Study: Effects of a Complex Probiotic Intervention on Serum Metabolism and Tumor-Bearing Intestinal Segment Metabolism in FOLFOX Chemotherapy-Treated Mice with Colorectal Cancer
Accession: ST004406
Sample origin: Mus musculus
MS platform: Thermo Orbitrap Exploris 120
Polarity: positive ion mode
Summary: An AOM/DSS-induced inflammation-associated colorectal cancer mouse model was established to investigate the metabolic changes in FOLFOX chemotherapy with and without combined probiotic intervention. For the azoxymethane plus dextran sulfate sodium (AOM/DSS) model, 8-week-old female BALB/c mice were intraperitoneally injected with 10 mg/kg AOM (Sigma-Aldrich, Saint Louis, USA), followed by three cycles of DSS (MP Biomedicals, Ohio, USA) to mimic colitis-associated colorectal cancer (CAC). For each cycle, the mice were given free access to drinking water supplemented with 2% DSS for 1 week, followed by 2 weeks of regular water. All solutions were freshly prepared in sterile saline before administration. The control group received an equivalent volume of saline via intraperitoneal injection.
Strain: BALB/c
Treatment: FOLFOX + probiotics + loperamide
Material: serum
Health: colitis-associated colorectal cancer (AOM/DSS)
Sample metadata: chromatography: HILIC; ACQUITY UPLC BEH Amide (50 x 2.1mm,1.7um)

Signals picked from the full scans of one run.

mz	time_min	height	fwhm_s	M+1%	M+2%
533.909	3.39	3.3e6	4	-	-
492.907	3.39	2.9e6	3	-	-
627.892	3.39	2.6e6	3	-	-
728.913	3.39	2.6e6	4	22	-
646.911	3.39	2.3e6	4	-	-
626.037	3.39	2.3e6	2	-	-
684.925	3.39	2.2e6	4	-	-
680.875	3.39	1.8e6	3	-	-
545.889	3.39	1.8e6	3	-	-
885.882	3.39	1.6e6	3	-	-
844.880	3.39	1.5e6	3	-	-
458.945	3.39	1.5e6	5	-	-
762.878	3.39	1.5e6	3	-	-
803.879	3.39	1.5e6	3	-	-
721.876	3.39	1.3e6	3	-	-
774.858	3.39	1.2e6	3	-	-
856.861	3.39	1.2e6	3	-	-
730.893	3.39	1.1e6	4	-	-
451.907	3.39	1.1e6	3	-	-
938.864	3.39	1.1e6	3	-	-
812.896	3.39	1.0e6	4	-	-
706.930	3.39	9.2e5	3	-	-
624.929	3.39	8.9e5	5	-	-
518.965	3.39	8.7e5	3	-	-
894.901	3.39	8.1e5	3	-	-
788.934	3.39	8.1e5	4	-	-
834.878	3.39	7.4e5	3	-	-
897.864	3.39	7.0e5	3	-	-
976.903	3.39	6.7e5	3	-	-
459.921	3.39	6.6e5	3	-	-
460.924	3.39	5.5e5	4	-	-
669.396	3.39	5.1e5	3	-	-
403.989	3.40	2.8e6	3	-	-
216.022	3.40	2.5e6	3	-	-
380.028	3.40	2.3e6	3	-	-
256.014	3.40	1.7e6	3	-	-
692.855	3.40	1.7e6	3	-	-
598.871	3.40	1.6e6	3	-	-
210.956	3.40	1.5e6	6	-	-
361.979	3.40	1.5e6	3	-	-
557.870	3.40	1.4e6	3	-	-
639.873	3.40	1.4e6	3	-	-
651.853	3.40	1.3e6	3	-	-
463.886	3.40	1.3e6	3	-	-
733.856	3.40	1.2e6	3	-	-
443.982	3.40	1.2e6	3	-	-
626.883	3.40	1.1e6	4	-	-
663.835	3.40	1.1e6	2	-	-
516.869	3.40	1.1e6	3	-	-
525.985	3.40	1.0e6	2	-	-
569.851	3.40	1.0e6	2	-	-
564.909	3.40	9.6e5	5	-	-
376.942	3.40	9.3e5	5	-	-
279.975	3.40	9.2e5	3	-	-
427.949	3.40	9.0e5	3	-	-
475.867	3.40	7.9e5	3	-	-
487.847	3.40	7.7e5	3	-	-
752.874	3.40	6.8e5	3	-	-
652.846	3.40	6.7e5	3	-	-
745.838	3.40	6.0e5	3	-	-
708.883	3.40	5.6e5	3	-	-
896.879	3.40	5.5e5	3	-	-
734.850	3.40	5.4e5	3	-	-
549.946	3.40	5.2e5	3	-	-
482.906	3.40	5.1e5	3	-	-
814.878	3.40	4.8e5	3	-	-
364.008	3.41	2.3e6	2	-	-
610.852	3.41	1.6e6	5	-	-
446.011	3.41	1.4e6	2	-	-
648.890	3.41	9.2e5	4	-	-
345.947	3.41	7.5e5	5	-	-
670.872	3.41	5.9e5	3	-	-
732.878	3.41	4.1e5	3	-	-
90.055	3.42	1.8e6	5	-	-
216.033	3.42	1.6e6	3	-	-
321.997	3.42	1.5e6	3	-	-
387.969	3.42	1.3e6	3	-	-
544.881	3.42	1.2e6	5	-	-
282.005	3.42	1.0e6	3	-	-
541.819	3.42	6.7e5	3	-	-
133.074	3.42	6.2e5	2	-	-
954.686	3.42	6.2e5	4	-	-
634.815	3.42	5.9e5	5	-	-
493.933	3.42	5.3e5	2	-	-
588.871	3.42	5.0e5	4	-	-
605.792	3.42	4.6e5	3	-	-
932.703	3.42	4.5e5	3	-	-
884.788	3.42	4.1e5	5	-	-
385.940	3.42	4.1e5	5	-	-
583.810	3.42	4.0e5	3	-	-
566.888	3.42	3.7e5	3	-	-
466.841	3.42	3.2e5	3	-	-
499.828	3.42	3.0e5	4	-	-
665.817	3.42	2.9e5	5	-	-
446.846	3.43	3.1e6	6	-	-
116.082	3.43	2.6e6	3	-	-
462.878	3.43	1.6e6	5	-	-
528.849	3.43	1.4e6	5	-	-
265.112	3.43	1.4e6	6	11	-
99.055	3.43	1.1e6	3	-	-
400.903	3.43	9.5e5	6	-	-
590.849	3.43	4.6e5	4	-	-
144.927	3.43	3.8e5	9	-	-
484.885	3.43	3.5e5	4	-	-
718.798	3.43	3.4e5	5	-	-
802.780	3.43	3.1e5	3	-	-
824.760	3.43	3.1e5	3	-	-
650.842	3.43	3.0e5	3	-	-
826.739	3.43	3.0e5	4	-	-
656.802	3.43	2.9e5	3	-	-
672.852	3.43	2.8e5	3	-	-
122.071	3.43	2.8e5	3	-	-
910.723	3.43	2.7e5	3	-	-
780.801	3.43	2.6e5	5	-	-
208.938	3.43	2.6e5	4	-	-
667.793	3.43	2.4e5	3	-	-
813.775	3.43	2.4e5	3	-	-
462.903	3.43	2.3e5	4	-	-
603.819	3.43	2.0e5	3	-	-
645.811	3.43	1.9e5	3	-	-
253.924	3.43	1.3e5	11	-	-
552.810	3.44	1.1e6	5	-	-
530.828	3.44	9.3e5	5	-	-
318.900	3.44	9.0e5	5	-	-
120.102	3.44	7.8e5	15	-	-
698.795	3.44	7.6e5	4	-	-
568.842	3.44	7.4e5	5	-	-
126.103	3.44	5.7e5	12	-	-
506.868	3.44	4.7e5	4	-	-
720.775	3.44	4.1e5	5	-	-
740.780	3.44	3.4e5	3	-	-
804.758	3.44	3.4e5	5	-	-
764.739	3.44	2.3e5	4	-	-
491.904	3.44	2.2e5	5	-	-
1096.722	3.44	2.2e5	3	-	-
180.978	3.44	2.1e5	13	-	-
950.739	3.44	2.1e5	4	-	-
296.918	3.44	2.0e5	3	-	-
441.891	3.44	1.8e5	5	-	-
329.007	3.44	1.7e5	3	-	-
729.793	3.44	1.7e5	3	-	-
380.874	3.45	3.5e6	5	4	2
486.839	3.45	1.3e6	5	-	-
424.864	3.45	1.3e6	5	-	-
176.128	3.45	1.0e6	3	9	-
676.811	3.45	9.6e5	5	16	-
592.829	3.45	9.1e5	5	13	-
570.847	3.45	8.7e5	5	8	-
508.847	3.45	8.6e5	5	-	-
654.829	3.45	8.3e5	5	13	-
402.882	3.45	8.3e5	5	-	-
614.811	3.45	8.1e5	5	-	-
103.039	3.45	7.6e5	3	-	-
163.110	3.45	7.3e5	4	-	-
486.864	3.45	7.2e5	5	-	-
906.773	3.45	5.9e5	5	23	-
636.793	3.45	5.7e5	5	-	-
125.021	3.45	5.6e5	3	-	-
102.091	3.45	5.6e5	6	-	-
782.775	3.45	5.4e5	5	-	-
822.791	3.45	5.4e5	4	19	-
262.981	3.45	5.2e5	10	-	-
658.774	3.45	4.7e5	4	-	-
319.895	3.45	4.1e5	8	-	-
760.793	3.45	3.8e5	5	24	-
928.754	3.45	3.7e5	5	-	-
968.776	3.45	3.6e5	3	-	-
800.809	3.45	3.5e5	5	29	-
464.882	3.45	3.4e5	4	-	-
592.803	3.45	3.2e5	4	-	-
696.817	3.45	3.1e5	5	-	-
548.865	3.45	3.0e5	4	-	-
1074.741	3.45	2.9e5	4	31	-
844.775	3.45	2.6e5	4	-	-
1012.740	3.45	2.6e5	3	32	-
252.928	3.45	2.5e5	5	-	-
864.787	3.45	2.4e5	4	-	-
758.813	3.45	2.4e5	5	-	-
247.140	3.45	2.2e5	6	-	-
853.793	3.45	2.1e5	3	-	-
948.766	3.45	2.1e5	4	-	-
811.802	3.45	2.1e5	3	-	-
128.961	3.45	2.0e5	5	-	-
749.801	3.45	2.0e5	3	-	-
791.794	3.45	2.0e5	3	-	-
1158.724	3.45	1.9e5	3	-	-
959.759	3.45	1.9e5	3	-	-
465.852	3.45	1.8e5	5	-	-
1001.750	3.45	1.8e5	3	-	-
897.757	3.45	1.8e5	3	-	-
526.883	3.45	1.8e5	3	-	-
1032.749	3.45	1.6e5	3	-	-
926.780	3.45	1.6e5	3	-	-
769.809	3.45	1.5e5	5	-	-
937.774	3.45	1.5e5	3	-	-
895.784	3.45	1.4e5	3	-	-
742.757	3.45	1.3e5	3	-	-
727.820	3.45	1.1e5	3	-	-
1134.762	3.45	1.1e5	3	-	-
448.850	3.45	9.9e4	3	-	-
820.816	3.45	8.9e4	3	-	-
118.061	3.46	5.3e5	6	-	-
738.811	3.46	4.8e5	4	-	-
632.847	3.46	4.2e5	5	-	-
990.759	3.46	3.6e5	4	27	-
359.888	3.46	2.8e5	8	-	-
358.892	3.46	2.7e5	5	-	-
1052.760	3.46	2.5e5	3	-	-
1136.743	3.46	2.4e5	4	-	-
875.775	3.46	2.3e5	3	-	-
302.974	3.46	1.9e5	4	-	-
833.784	3.46	1.9e5	4	-	-
85.028	3.46	1.6e5	3	-	-
531.825	3.46	1.5e5	5	-	-
1043.740	3.46	1.5e5	3	-	-
356.856	3.46	1.4e5	7	-	-
507.862	3.46	1.1e5	4	-	-
991.257	3.46	1.0e5	2	93	-
1050.780	3.46	1.0e5	3	-	-
1116.731	3.46	9.8e4	3	-	-
261.131	3.46	9.8e4	6	-	-
396.848	3.46	7.2e4	6	-	-
290.884	3.47	1.6e5	11	-	-
217.105	3.47	1.0e5	11	-	-
203.139	3.49	2.9e5	3	-	-
425.859	3.49	2.4e5	7	-	-
570.458	3.49	8.0e4	16	-	-
170.117	3.49	7.6e4	3	-	-
297.144	3.50	2.3e5	6	-	-
164.029	3.50	1.4e5	13	-	-
375.957	3.50	8.3e4	5	-	-
206.117	3.50	7.1e4	3	-	-
351.997	3.50	6.7e4	9	-	-
116.082	3.51	2.5e6	6	5	-
99.055	3.51	9.5e5	8	5	-
83.060	3.51	8.1e5	4	-	-
147.090	3.51	1.8e5	2	-	-
198.124	3.51	1.5e5	15	-	-
109.076	3.51	7.3e4	14	-	-
275.277	3.51	7.2e4	15	-	-
144.102	3.52	1.9e6	3	-	-
76.076	3.52	1.8e6	16	-	-
288.075	3.52	1.3e6	3	-	-
130.098	3.52	8.8e5	15	6	-
310.057	3.52	7.5e5	3	-	-
332.039	3.52	4.8e5	3	-	-
270.064	3.52	3.3e5	2	-	-
190.119	3.52	2.7e5	22	-	-
204.123	3.52	2.7e5	21	-	-
203.053	3.52	2.1e5	5	-	-
273.181	3.52	1.9e5	3	-	-
125.082	3.52	1.8e5	17	-	-
173.071	3.52	1.2e5	16	-	-
126.022	3.52	1.2e5	3	-	-
160.133	3.52	1.1e5	6	-	-
75.055	3.52	1.1e5	10	-	-
187.108	3.52	9.5e4	5	-	-
190.098	3.52	9.5e4	15	-	-
153.063	3.52	9.3e4	8	-	-
230.125	3.52	8.1e4	5	-	-
186.149	3.52	7.9e4	7	-	-
175.108	3.53	7.7e5	7	6	-
197.090	3.53	3.7e5	5	-	-
261.144	3.53	2.4e5	6	-	-
71.060	3.53	1.7e5	8	-	-
143.082	3.53	1.4e5	11	-	-
199.119	3.53	1.1e5	5	-	-
259.092	3.53	7.8e4	8	-	-
142.086	3.53	7.4e4	13	-	-
129.066	3.55	3.1e6	5	6	-
83.060	3.55	1.0e6	12	4	-
70.065	3.55	3.3e5	16	-	-
111.055	3.55	3.0e5	17	-	-
246.134	3.55	2.3e5	16	-	-
365.105	3.55	2.2e5	3	-	-
160.097	3.55	1.7e5	14	-	-
127.098	3.55	1.3e5	12	-	-
131.082	3.55	1.1e5	6	-	-
157.097	3.55	1.1e5	5	-	-
155.045	3.55	9.2e4	14	-	-
295.165	3.55	7.3e4	4	-	-
156.102	3.56	7.2e5	3	-	-
367.144	3.56	5.6e5	4	17	-
132.066	3.56	4.0e5	14	-	-
145.109	3.56	3.2e5	12	-	-
143.093	3.56	3.1e5	12	-	-
173.103	3.56	1.6e5	14	-	-
124.087	3.56	1.4e5	6	-	-
143.118	3.56	1.2e5	7	-	-
85.076	3.56	1.1e5	14	-	-
246.080	3.56	9.8e4	3	-	-
123.055	3.56	9.2e4	14	-	-
108.056	3.56	7.7e4	14	-	-
256.094	3.57	1.4e6	9	9	-
190.144	3.57	3.7e5	5	-	-
231.145	3.57	3.0e5	3	-	-
311.160	3.57	2.6e5	2	-	-
250.178	3.57	1.9e5	14	-	-
180.102	3.57	1.2e5	5	-	-
270.156	3.57	1.2e5	4	-	-
429.210	3.57	1.1e5	14	-	-
316.188	3.57	7.3e4	9	-	-
281.150	3.59	1.7e6	3	14	-
406.132	3.59	2.4e5	3	-	-
102.066	3.59	1.7e5	11	-	-
121.079	3.59	1.7e5	6	-	-
255.098	3.59	1.5e5	14	-	-
219.134	3.60	2.7e6	3	9	-
117.066	3.60	1.7e6	6	6	-
122.076	3.60	6.0e5	5	-	-
215.139	3.60	2.8e5	4	-	-
181.029	3.60	2.0e5	82	-	-
188.082	3.60	1.9e5	14	-	-
198.112	3.60	1.6e5	4	-	-
158.013	3.60	1.4e5	84	-	-
197.140	3.60	1.2e5	14	-	-
194.102	3.60	1.0e5	4	-	-
266.173	3.60	1.0e5	14	-	-
114.077	3.60	9.1e4	12	-	-
201.123	3.60	8.9e4	4	-	-
165.066	3.60	8.1e4	13	-	-
150.058	3.60	7.5e4	14	-	-
160.108	3.61	1.6e6	3	-	-
279.051	3.61	1.1e6	3	-	-
204.003	3.61	5.0e5	3	-	-
95.060	3.61	4.7e5	8	-	-
170.025	3.61	4.1e5	4	-	-
140.002	3.61	4.0e5	40	-	-
224.068	3.61	3.8e5	3	-	-
88.022	3.61	3.2e5	5	-	-
120.011	3.61	2.8e5	3	-	-
149.042	3.61	2.5e5	2	-	-
74.006	3.61	1.7e5	3	-	-
184.073	3.61	1.6e5	3	-	-
185.999	3.61	1.5e5	4	-	-
98.071	3.61	1.4e5	14	-	-
281.048	3.61	1.0e5	8	-	-
290.269	3.61	8.0e4	15	-	-
200.103	3.61	7.5e4	3	-	-
331.932	3.61	6.9e4	6	-	-
104.071	3.62	1.1e6	4	-	-
330.191	3.62	4.7e5	3	-	-
87.044	3.62	2.9e5	6	-	-
86.060	3.62	2.7e5	4	-	-
130.050	3.62	2.4e5	2	-	-
76.039	3.62	1.5e5	10	-	-
214.112	3.62	1.2e5	10	-	-
203.150	3.62	1.0e5	15	-	-
93.082	3.64	2.8e6	3	-	-
92.098	3.64	2.3e6	3	-	-
84.044	3.64	6.8e5	3	-	-
109.102	3.64	1.5e5	3	-	-
202.071	3.64	1.4e5	7	-	-
73.059	3.64	1.3e5	3	-	-
241.155	3.65	3.1e6	4	13	-
276.155	3.65	1.3e6	3	-	-
278.076	3.65	6.2e5	11	7	-
216.134	3.65	4.5e5	4	-	-
203.114	3.65	4.2e5	5	-	-
189.123	3.65	4.0e5	3	-	-
128.082	3.65	2.1e5	13	-	-
217.155	3.65	1.6e5	6	-	-
294.050	3.65	1.5e5	5	-	-
141.077	3.65	1.2e5	14	-	-
209.128	3.65	1.1e5	3	-	-
157.061	3.65	8.5e4	8	-	-
279.093	3.65	7.3e4	15	-	-
283.083	3.66	2.3e6	3	9	-
120.066	3.66	2.1e6	13	5	-
166.053	3.66	1.1e6	8	6	5
244.075	3.66	1.1e6	3	-	-
281.149	3.66	9.7e5	4	-	-
174.087	3.66	7.5e5	9	8	-
231.170	3.66	7.4e5	3	-	-
220.106	3.66	6.8e5	3	-	-
116.071	3.66	6.4e5	14	-	-
261.101	3.66	5.2e5	3	-	-
299.057	3.66	3.9e5	3	-	-
184.133	3.66	3.1e5	4	-	-
253.015	3.66	2.5e5	5	-	-
132.113	3.66	2.0e5	4	-	-
236.080	3.66	2.0e5	3	-	-
213.022	3.66	1.7e5	5	-	-
115.087	3.66	1.6e5	6	-	-
318.986	3.66	1.3e5	5	-	-
379.008	3.66	1.1e5	5	-	-
243.170	3.66	9.6e4	3	-	-
139.062	3.66	9.6e4	14	-	-
130.043	3.66	9.3e4	4	-	-
145.097	3.66	8.6e4	8	-	-
195.123	3.66	8.1e4	12	-	-
289.176	3.66	7.4e4	5	-	-
92.037	3.66	7.3e4	15	-	-
202.180	3.66	7.1e4	14	-	-
158.154	3.66	6.9e4	14	-	-
318.191	3.68	2.9e6	3	16	-
188.035	3.68	3.9e5	6	-	-
257.161	3.68	2.3e5	4	-	-
147.069	3.68	2.3e5	5	-	-
273.181	3.68	1.8e5	3	-	-
